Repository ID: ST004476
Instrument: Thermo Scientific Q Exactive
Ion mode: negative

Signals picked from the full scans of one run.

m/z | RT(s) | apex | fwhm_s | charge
178.880 | 143 | 1.6e5 | 7 | -
499.364 | 143 | 1.4e5 | 4 | -
357.150 | 143 | 1.4e5 | 4 | -
569.278 | 143 | 1.4e5 | 6 | -
327.959 | 143 | 1.3e5 | 3 | -
161.914 | 143 | 1.3e5 | 10 | -
251.201 | 143 | 4.2e5 | 5 | 1
328.162 | 143 | 3.9e5 | 8 | 2
196.910 | 143 | 2.7e5 | 6 | -
272.168 | 143 | 2.5e5 | 4 | -
200.088 | 143 | 1.2e5 | 6 | -
679.316 | 144 | 2.1e5 | 6 | 1
287.222 | 144 | 1.8e5 | 5 | -
163.040 | 144 | 1.7e5 | 5 | -
233.013 | 144 | 1.5e5 | 5 | -
146.046 | 144 | 1.1e5 | 13 | -
255.106 | 144 | 7.7e5 | 4 | -
290.118 | 144 | 3.3e5 | 5 | -
143.071 | 144 | 2.5e5 | 14 | -
578.246 | 144 | 2.1e5 | 5 | -
281.141 | 144 | 1.8e5 | 5 | -
225.186 | 144 | 4.8e5 | 5 | 1
223.170 | 144 | 4.5e5 | 5 | 1
126.936 | 144 | 3.4e5 | 5 | -
399.187 | 144 | 2.9e5 | 9 | -
545.315 | 144 | 2.5e5 | 6 | -
595.272 | 144 | 1.4e5 | 5 | -
655.421 | 144 | 1.3e5 | 10 | -
195.139 | 145 | 8.9e5 | 5 | 1
697.290 | 145 | 8.7e5 | 7 | 1
128.933 | 145 | 2.3e5 | 5 | -
343.227 | 145 | 2.3e5 | 6 | -
196.370 | 145 | 2.0e5 | 6 | -
151.043 | 145 | 1.7e5 | 6 | -
255.989 | 145 | 1.5e5 | 5 | -
214.189 | 145 | 1.4e5 | 5 | -
301.609 | 145 | 1.3e5 | 6 | -
277.017 | 145 | 1.2e5 | 5 | -
258.153 | 145 | 7.8e5 | 5 | 1
356.172 | 145 | 1.3e5 | 6 | -
385.172 | 145 | 4.5e5 | 9 | -
186.072 | 145 | 1.8e5 | 9 | -
213.186 | 146 | 9.3e5 | 5 | -
329.170 | 146 | 1.9e5 | 6 | 2
302.617 | 146 | 1.2e5 | 8 | -
294.179 | 146 | 1.9e5 | 5 | -
401.200 | 146 | 1.5e5 | 6 | -
341.170 | 146 | 5.0e5 | 6 | 2
149.024 | 146 | 1.8e5 | 5 | -
253.123 | 147 | 9.3e5 | 5 | 1
193.123 | 147 | 4.9e5 | 5 | 1
323.622 | 147 | 4.5e5 | 5 | 2
420.965 | 147 | 1.9e5 | 6 | -
225.056 | 147 | 1.3e5 | 5 | -
221.082 | 147 | 5.4e5 | 5 | 1
291.124 | 147 | 3.0e5 | 6 | -
259.191 | 147 | 1.2e5 | 5 | -
255.360 | 147 | 1.2e5 | 3 | -
293.212 | 148 | 6.0e5 | 6 | 1
371.156 | 148 | 3.8e5 | 10 | 1
197.155 | 148 | 2.7e5 | 6 | -
422.962 | 148 | 1.3e5 | 6 | -
269.212 | 148 | 9.3e5 | 6 | -
315.196 | 148 | 2.3e5 | 8 | -
188.951 | 148 | 2.3e5 | 6 | -
454.926 | 148 | 1.6e5 | 6 | -
190.948 | 148 | 1.5e5 | 5 | -
456.923 | 148 | 1.4e5 | 7 | -
387.004 | 148 | 1.2e5 | 5 | -
240.106 | 149 | 5.4e5 | 6 | -
406.949 | 149 | 1.4e5 | 7 | -
299.259 | 149 | 6.4e5 | 7 | 1
357.101 | 149 | 4.4e5 | 5 | 1
370.205 | 149 | 2.8e5 | 5 | 1
357.140 | 149 | 2.3e5 | 9 | -
166.040 | 149 | 2.2e5 | 8 | -
334.162 | 149 | 1.6e5 | 5 | 2
283.987 | 149 | 1.5e5 | 5 | -
305.023 | 149 | 1.4e5 | 5 | -
531.299 | 149 | 2.2e5 | 9 | 1
167.038 | 149 | 1.8e5 | 10 | -
120.057 | 149 | 1.3e5 | 8 | -
272.214 | 149 | 1.3e5 | 7 | -
335.653 | 149 | 1.1e5 | 4 | -
327.154 | 150 | 3.6e5 | 5 | 2
230.122 | 150 | 3.1e5 | 6 | -
387.239 | 150 | 1.1e5 | 7 | -
73.970 | 150 | 6.4e5 | 5 | -
185.154 | 150 | 8.2e5 | 6 | 1
333.203 | 150 | 7.1e5 | 6 | 1
257.176 | 150 | 4.6e5 | 5 | -
250.145 | 150 | 4.2e5 | 8 | -
924.507 | 150 | 1.8e5 | 5 | -
417.195 | 150 | 1.5e5 | 5 | -
261.149 | 150 | 1.1e5 | 6 | -
344.173 | 151 | 3.0e5 | 6 | -
327.200 | 151 | 2.4e5 | 6 | -
266.184 | 151 | 1.8e5 | 6 | -
219.175 | 151 | 5.2e5 | 6 | -
923.504 | 151 | 3.7e5 | 6 | -
335.152 | 151 | 3.0e5 | 6 | -
371.189 | 151 | 1.5e5 | 6 | -
594.241 | 151 | 1.2e5 | 6 | -
491.184 | 152 | 1.6e5 | 5 | -
130.041 | 152 | 1.2e5 | 8 | -
107.044 | 152 | 1.2e5 | 6 | -
124.052 | 152 | 1.1e5 | 4 | -
98.025 | 152 | 3.1e5 | 194 | -
263.130 | 152 | 2.9e5 | 6 | -
274.048 | 152 | 2.3e5 | 4 | 2
462.757 | 152 | 1.6e5 | 5 | -
99.020 | 152 | 1.1e5 | 53 | -
297.614 | 152 | 4.1e5 | 8 | -
79.957 | 152 | 2.3e5 | 4 | -
132.057 | 152 | 1.9e5 | 9 | -
92.025 | 152 | 1.9e5 | 5 | -
241.181 | 152 | 1.6e5 | 5 | -
183.139 | 152 | 1.5e5 | 9 | -
264.138 | 152 | 1.4e5 | 3 | -
134.036 | 152 | 1.4e5 | 5 | -
279.197 | 152 | 1.2e5 | 6 | -
169.123 | 153 | 3.2e5 | 6 | -
407.188 | 153 | 2.8e5 | 5 | 1
222.091 | 153 | 2.5e5 | 5 | -
396.348 | 153 | 2.1e5 | 4 | -
329.086 | 153 | 1.9e5 | 5 | -
448.241 | 153 | 1.8e5 | 4 | -
256.192 | 153 | 1.3e5 | 4 | -
119.050 | 153 | 1.3e5 | 4 | -
138.020 | 153 | 9.3e5 | 7 | -
216.106 | 153 | 5.7e5 | 5 | -
247.170 | 153 | 5.0e5 | 7 | 1
269.610 | 153 | 4.6e5 | 3 | 2
329.154 | 153 | 2.5e5 | 4 | -
156.998 | 153 | 2.3e5 | 15 | -
377.176 | 153 | 1.8e5 | 3 | -
317.130 | 153 | 1.7e5 | 4 | -
274.098 | 153 | 1.6e5 | 4 | -
403.191 | 153 | 1.5e5 | 7 | -
405.208 | 153 | 1.4e5 | 5 | -
111.020 | 153 | 1.2e5 | 11 | -
166.044 | 153 | 1.2e5 | 9 | -
149.009 | 153 | 2.7e5 | 9 | -
349.205 | 153 | 2.6e5 | 4 | -
272.231 | 153 | 1.7e5 | 4 | -
152.035 | 153 | 1.7e5 | 7 | -
192.078 | 153 | 1.6e5 | 59 | -
186.023 | 153 | 1.5e5 | 8 | -
311.295 | 153 | 1.3e5 | 4 | -
253.087 | 153 | 1.3e5 | 5 | -
163.896 | 153 | 1.3e5 | 2 | -
126.953 | 153 | 1.2e5 | 3 | -
220.178 | 153 | 1.2e5 | 5 | -
211.134 | 153 | 8.0e5 | 8 | 1
445.353 | 153 | 6.8e5 | 6 | 1
271.119 | 153 | 5.0e5 | 5 | -
221.154 | 153 | 4.8e5 | 4 | -
172.142 | 153 | 4.3e5 | 6 | -
209.154 | 153 | 2.3e5 | 2 | -
147.012 | 153 | 2.3e5 | 4 | -
443.247 | 153 | 2.2e5 | 10 | -
144.975 | 153 | 2.0e5 | 5 | -
156.991 | 153 | 1.9e5 | 16 | -
429.337 | 153 | 1.9e5 | 2 | -
532.275 | 153 | 1.9e5 | 3 | -
297.621 | 153 | 1.9e5 | 7 | -
422.303 | 153 | 1.5e5 | 2 | -
266.078 | 153 | 1.5e5 | 3 | -
217.012 | 153 | 1.2e5 | 4 | -
416.284 | 154 | 4.7e5 | 3 | -
400.306 | 154 | 2.6e5 | 3 | -
434.006 | 154 | 2.5e5 | 6 | -
191.108 | 154 | 2.0e5 | 7 | -
122.025 | 154 | 1.5e5 | 5 | -
254.882 | 154 | 1.3e5 | 4 | -
269.118 | 154 | 1.1e5 | 5 | -
253.144 | 154 | 5.4e5 | 4 | -
88.004 | 154 | 3.0e5 | 7 | -
246.992 | 154 | 2.2e5 | 3 | -
153.092 | 154 | 2.1e5 | 5 | -
448.042 | 154 | 1.5e5 | 3 | -
443.263 | 154 | 1.5e5 | 2 | -
416.017 | 154 | 1.5e5 | 5 | -
311.222 | 154 | 8.7e5 | 7 | 1
417.041 | 154 | 8.6e5 | 5 | -
485.385 | 154 | 3.9e5 | 3 | -
402.020 | 154 | 3.7e5 | 6 | -
404.299 | 154 | 3.7e5 | 3 | -
542.242 | 154 | 2.4e5 | 4 | -
299.026 | 154 | 2.2e5 | 2 | -
513.416 | 154 | 2.2e5 | 2 | -
217.144 | 154 | 1.9e5 | 6 | -
343.149 | 154 | 1.9e5 | 5 | -
529.446 | 154 | 1.8e5 | 2 | -
459.332 | 154 | 1.7e5 | 2 | -
165.894 | 154 | 1.7e5 | 5 | -
417.054 | 155 | 8.1e5 | 8 | 1
461.290 | 155 | 7.1e5 | 5 | -
394.280 | 155 | 6.4e5 | 5 | -
515.431 | 155 | 5.4e5 | 4 | 1
613.542 | 155 | 4.5e5 | 4 | 1
688.582 | 155 | 4.3e5 | 2 | -
315.075 | 155 | 4.2e5 | 5 | -
467.243 | 155 | 3.6e5 | 5 | -
747.598 | 155 | 3.5e5 | 2 | 1
501.415 | 155 | 3.1e5 | 2 | -
457.227 | 155 | 2.7e5 | 6 | -
371.065 | 155 | 2.6e5 | 3 | -
715.609 | 155 | 2.5e5 | 3 | -
359.047 | 155 | 2.2e5 | 3 | -
447.042 | 155 | 1.8e5 | 3 | -
417.587 | 155 | 5.9e5 | 2 | -
301.166 | 155 | 5.6e5 | 5 | -
585.510 | 155 | 5.3e5 | 8 | -
359.165 | 155 | 2.3e5 | 3 | -
164.035 | 155 | 2.1e5 | 2 | -
109.041 | 155 | 7.7e5 | 1 | -
91.030 | 155 | 7.0e5 | 1 | -
362.268 | 155 | 5.8e5 | 2 | -
105.046 | 155 | 5.2e5 | 61 | -
107.036 | 155 | 5.0e5 | 2 | -
118.041 | 155 | 3.6e5 | 2 | -
193.052 | 155 | 1.8e5 | 3 | -
687.577 | 156 | 7.6e5 | 5 | -
415.016 | 156 | 6.6e5 | 4 | -
185.012 | 156 | 4.2e5 | 5 | -
178.844 | 156 | 3.4e5 | 19 | -
273.065 | 156 | 2.2e5 | 5 | -
529.256 | 156 | 2.2e5 | 6 | -
120.017 | 156 | 1.9e5 | 14 | -
395.274 | 156 | 8.7e5 | 6 | 1
87.045 | 156 | 6.4e5 | 193 | -
299.080 | 156 | 5.2e5 | 4 | -
96.960 | 156 | 4.7e5 | 6 | -
180.842 | 156 | 3.9e5 | 6 | -
215.015 | 156 | 3.6e5 | 13 | -
100.986 | 156 | 3.1e5 | 11 | -
241.063 | 156 | 3.1e5 | 2 | -
229.038 | 156 | 2.8e5 | 3 | -
412.343 | 156 | 2.6e5 | 3 | -
100.737 | 156 | 2.4e5 | 5 | -
127.003 | 156 | 2.2e5 | 4 | -
142.957 | 156 | 1.2e5 | 2 | -
140.919 | 156 | 9.2e5 | 7 | -
429.195 | 156 | 6.8e5 | 7 | -
289.101 | 156 | 4.3e5 | 5 | -
663.369 | 156 | 2.7e5 | 3 | -
586.512 | 156 | 2.3e5 | 5 | -
555.318 | 156 | 2.3e5 | 6 | -
224.027 | 156 | 7.6e5 | 5 | -
413.018 | 156 | 5.8e5 | 4 | -
531.272 | 156 | 5.5e5 | 7 | -
494.259 | 156 | 3.0e5 | 2 | -
121.031 | 156 | 2.2e5 | 50 | -
283.415 | 156 | 2.1e5 | 5 | -
462.295 | 156 | 2.0e5 | 5 | -
532.367 | 157 | 6.3e5 | 3 | -
719.568 | 157 | 5.8e5 | 5 | -
119.976 | 157 | 5.5e5 | 3 | -
225.025 | 157 | 4.9e5 | 5 | -
463.116 | 157 | 4.8e5 | 4 | -
388.252 | 157 | 4.1e5 | 9 | -
510.289 | 157 | 3.6e5 | 6 | -
557.280 | 157 | 3.3e5 | 4 | -
293.179 | 157 | 2.8e5 | 2 | -
77.934 | 157 | 1.1e5 | 8 | -
140.986 | 157 | 8.0e5 | 5 | -
554.315 | 157 | 8.0e5 | 5 | -
334.095 | 157 | 7.8e5 | 4 | -
390.546 | 157 | 7.8e5 | 8 | 1
372.275 | 157 | 7.8e5 | 7 | 1
117.019 | 157 | 7.5e5 | 7 | -
510.253 | 157 | 6.6e5 | 5 | 1
161.009 | 157 | 4.4e5 | 5 | -
114.020 | 157 | 3.1e5 | 4 | -
224.032 | 157 | 3.1e5 | 2 | -
667.533 | 157 | 3.0e5 | 5 | -
97.450 | 157 | 2.6e5 | 6 | -
162.077 | 157 | 2.6e5 | 2 | -
569.336 | 157 | 2.3e5 | 2 | -
317.090 | 157 | 2.1e5 | 3 | -
390.040 | 157 | 8.4e5 | 4 | 1
240.064 | 157 | 4.2e5 | 4 | -
115.921 | 157 | 3.6e5 | 14 | -
259.075 | 157 | 3.0e5 | 4 | -
187.097 | 157 | 2.6e5 | 7 | -
453.203 | 157 | 2.3e5 | 3 | -
242.056 | 157 | 1.9e5 | 3 | -
223.134 | 158 | 8.8e5 | 7 | 1
84.009 | 158 | 3.9e5 | 2 | -
192.078 | 158 | 2.2e5 | 4 | -
509.288 | 158 | 5.2e5 | 3 | -
156.001 | 158 | 3.9e5 | 2 | -
335.088 | 158 | 2.1e5 | 5 | -
270.928 | 158 | 9.0e5 | 6 | -
267.090 | 158 | 7.7e5 | 15 | -
771.505 | 158 | 6.6e5 | 5 | 1
461.118 | 158 | 5.2e5 | 5 | -
417.588 | 158 | 4.8e5 | 4 | -
297.047 | 158 | 4.4e5 | 5 | -
136.991 | 158 | 4.3e5 | 9 | -
349.167 | 158 | 2.8e5 | 5 | -
299.026 | 158 | 1.2e5 | 3 | -
163.076 | 159 | 7.4e5 | 5 | -
660.550 | 159 | 5.7e5 | 5 | -
387.275 | 159 | 5.1e5 | 6 | -
831.525 | 159 | 3.6e5 | 3 | -
720.571 | 159 | 3.1e5 | 2 | -
511.304 | 159 | 3.0e5 | 3 | -
228.205 | 159 | 2.3e5 | 4 | -
451.205 | 159 | 2.1e5 | 4 | -
237.149 | 159 | 2.1e5 | 2 | -
127.004 | 159 | 2.0e5 | 7 | -
496.124 | 159 | 3.6e5 | 5 | -
309.207 | 159 | 3.0e5 | 6 | -
805.501 | 159 | 2.6e5 | 3 | -
377.283 | 159 | 2.2e5 | 4 | -
298.247 | 159 | 2.2e5 | 2 | -
200.075 | 159 | 7.0e5 | 6 | -
173.118 | 159 | 1.9e5 | 4 | -
126.996 | 159 | 1.7e5 | 4 | -
347.244 | 159 | 1.6e5 | 4 | -
133.066 | 160 | 7.5e5 | 5 | -
499.292 | 160 | 7.0e5 | 5 | -
459.202 | 160 | 6.8e5 | 6 | -
371.281 | 160 | 4.5e5 | 5 | -
109.041 | 160 | 4.2e5 | 11 | -
343.248 | 160 | 3.5e5 | 6 | -
172.991 | 160 | 3.5e5 | 9 | -
132.057 | 160 | 3.2e5 | 2 | -
473.555 | 160 | 3.2e5 | 4 | -
472.893 | 160 | 2.7e5 | 3 | -
92.025 | 160 | 2.3e5 | 4 | -
483.273 | 160 | 2.0e5 | 4 | -
483.252 | 160 | 1.5e5 | 3 | -
134.036 | 160 | 3.0e5 | 2 | -
260.083 | 160 | 2.6e5 | 5 | -
269.610 | 160 | 2.6e5 | 2 | -
219.103 | 160 | 2.0e5 | 5 | -
120.057 | 160 | 2.0e5 | 2 | -
242.122 | 160 | 2.0e5 | 2 | -
481.254 | 160 | 1.9e5 | 2 | -
189.092 | 160 | 1.8e5 | 2 | -
287.611 | 160 | 1.7e5 | 5 | -
213.186 | 160 | 1.7e5 | 2 | -
456.202 | 160 | 1.6e5 | 2 | -
82.041 | 160 | 1.6e5 | 1 | -
115.040 | 160 | 9.3e5 | 33 | -
432.304 | 160 | 6.2e5 | 5 | -
145.087 | 160 | 6.1e5 | 6 | -
887.421 | 160 | 4.5e5 | 4 | 1
397.185 | 160 | 3.8e5 | 6 | -
373.046 | 160 | 3.7e5 | 2 | -
213.149 | 160 | 2.9e5 | 6 | -
455.220 | 160 | 2.6e5 | 6 | -
832.529 | 160 | 2.1e5 | 3 | -
328.236 | 160 | 2.0e5 | 7 | -
252.884 | 160 | 2.0e5 | 8 | -
269.139 | 160 | 1.6e5 | 3 | -
72.993 | 160 | 1.5e5 | 2 | -
477.114 | 160 | 1.5e5 | 2 | -
299.201 | 160 | 1.5e5 | 5 | -
313.120 | 160 | 8.0e5 | 5 | 1
179.035 | 160 | 6.6e5 | 7 | -
149.061 | 160 | 5.9e5 | 5 | -
141.092 | 160 | 4.1e5 | 9 | -
472.885 | 160 | 4.0e5 | 6 | -
315.254 | 160 | 3.4e5 | 8 | -
475.196 | 160 | 3.3e5 | 5 | -
477.195 | 160 | 3.1e5 | 4 | -
401.327 | 160 | 2.6e5 | 5 | -
169.087 | 160 | 2.4e5 | 8 | -
315.196 | 160 | 2.2e5 | 1 | -
333.228 | 160 | 2.0e5 | 5 | -
304.614 | 160 | 1.9e5 | 6 | -
434.276 | 160 | 1.7e5 | 3 | -
85.029 | 161 | 6.2e5 | 13 | -
473.546 | 161 | 4.4e5 | 5 | -
472.879 | 161 | 2.1e5 | 2 | -
417.042 | 161 | 2.1e5 | 3 | -
251.201 | 161 | 2.1e5 | 6 | -
351.218 | 161 | 2.1e5 | 13 | -
130.944 | 161 | 1.8e5 | 3 | -
406.244 | 161 | 1.8e5 | 5 | -
243.196 | 161 | 1.3e5 | 4 | -
305.248 | 161 | 1.3e5 | 10 | -
300.987 | 161 | 1.3e5 | 6 | -
165.056 | 161 | 2.7e5 | 5 | -
668.192 | 161 | 1.7e5 | 6 | -
190.007 | 161 | 1.2e5 | 6 | -
476.191 | 161 | 8.2e5 | 6 | -
208.044 | 161 | 6.1e5 | 5 | -
83.014 | 161 | 4.5e5 | 16 | -
472.180 | 161 | 3.7e5 | 4 | -
262.620 | 161 | 3.7e5 | 5 | -
453.221 | 161 | 3.2e5 | 5 | -
436.292 | 161 | 3.0e5 | 5 | -
305.096 | 161 | 2.8e5 | 5 | -
529.337 | 161 | 2.4e5 | 6 | -
336.661 | 161 | 2.2e5 | 4 | -
